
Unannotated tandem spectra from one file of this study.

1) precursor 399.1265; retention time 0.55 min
{"peakList": [[114.9415,16],[220.0807,21],[237.0735,100],[253.1820,15],[304.2744,15],[355.1350,23],[357.1783,14]]}

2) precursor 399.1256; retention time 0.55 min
{"peakList": [[72.9873,63],[169.7914,73],[220.0827,100],[275.1287,82]]}

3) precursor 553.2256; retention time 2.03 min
{"peakList": [[185.0420,10],[274.7684,4],[285.0945,29],[287.0736,33],[307.1401,17],[329.0846,17],[347.0961,51],[409.1824,48],[491.2258,100],[493.2065,43],[535.2150,6],[553.2242,26]]}

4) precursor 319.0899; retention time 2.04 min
{"peakList": [[54.0682,42],[66.9747,38],[84.9596,100],[126.8775,39],[220.0692,80],[287.9492,48]]}

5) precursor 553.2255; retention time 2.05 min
{"peakList": [[216.9913,17],[217.0121,16],[285.0959,33],[287.0737,11],[289.1254,11],[304.2615,10],[307.1386,15],[329.0854,14],[347.0942,41],[349.4205,9],[350.2705,9],[409.1808,36],[491.2267,100],[493.2049,37]]}

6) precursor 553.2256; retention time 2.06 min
{"peakList": [[95.8718,3],[216.9993,10],[285.0942,6],[329.0857,11],[347.0935,18],[349.1490,2],[409.1822,19],[444.0750,2],[451.1933,3],[491.2246,100],[493.2018,16],[535.2152,5],[553.2253,100]]}

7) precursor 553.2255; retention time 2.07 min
{"peakList": [[58.0816,56],[95.1279,50],[151.1755,56],[220.0779,100],[244.7841,57],[298.2636,65]]}

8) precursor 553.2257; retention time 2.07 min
{"peakList": [[51.6489,77],[59.2726,72],[60.3160,70],[83.3827,85],[85.7327,79],[93.0109,75],[99.2226,83],[157.3880,100],[358.9677,84]]}

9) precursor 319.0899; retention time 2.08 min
{"peakList": [[66.0407,3],[156.0629,100],[160.9100,3],[162.9733,5],[180.9830,4],[186.0163,95],[210.7807,3],[215.0281,6],[215.0504,27],[304.2412,5],[319.0869,5]]}

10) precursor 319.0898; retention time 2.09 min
{"peakList": [[66.2833,49],[83.3332,54],[84.9601,97],[87.6282,56],[87.6340,57],[95.3225,51],[106.3130,49],[107.6080,50],[165.2973,58],[176.4374,51],[219.6014,61],[220.0695,100]]}

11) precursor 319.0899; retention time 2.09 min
{"peakList": [[52.2693,5],[56.8775,4],[73.1304,5],[79.5994,4],[85.5888,5],[120.2667,5],[156.0631,99],[186.0159,100],[216.9763,18]]}

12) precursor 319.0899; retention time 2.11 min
{"peakList": [[65.0543,10],[156.0632,97],[186.0164,100],[220.0749,16]]}
